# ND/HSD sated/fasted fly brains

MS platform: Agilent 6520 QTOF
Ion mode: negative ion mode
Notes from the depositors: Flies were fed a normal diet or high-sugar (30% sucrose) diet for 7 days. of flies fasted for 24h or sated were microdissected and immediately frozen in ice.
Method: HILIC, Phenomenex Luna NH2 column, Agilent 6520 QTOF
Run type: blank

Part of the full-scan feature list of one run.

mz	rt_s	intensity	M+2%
1030.013	1336	1.2e3	-
399.864	1336	1.0e3	-
233.049	1336	8.2e2	-
253.021	1336	7.8e2	-
155.061	1337	1.2e3	-
176.045	1337	1.1e3	-
186.980	1337	1.1e3	-
374.858	1337	1.0e3	-
339.894	1337	9.5e2	-
431.833	1337	7.8e2	-
235.921	1337	7.6e2	-
329.031	1337	7.0e2	-
655.789	1337	6.7e2	-
726.790	1337	6.1e2	-
275.881	1338	8.3e2	-
123.035	1338	6.0e2	-
306.079	1338	5.9e2	-
295.885	1338	5.8e2	-
313.900	1339	9.0e2	-
227.199	1339	5.4e2	-
431.839	1340	7.5e2	-
285.090	1340	5.2e2	-
252.926	1341	1.1e3	-
337.064	1341	5.6e2	-
690.762	1341	5.6e2	-
353.858	1342	1.2e3	-
191.020	1342	8.8e2	-
459.832	1342	5.6e2	-
442.868	1343	1.1e3	-
212.917	1343	1.1e3	-
165.135	1343	1.0e3	-
734.766	1343	8.8e2	-
551.815	1343	7.5e2	-
374.853	1344	9.5e2	-
432.831	1344	9.3e2	-
716.761	1344	8.2e2	-
330.848	1344	7.9e2	-
196.913	1345	1.3e3	-
356.845	1345	6.9e2	-
726.785	1345	5.5e2	-
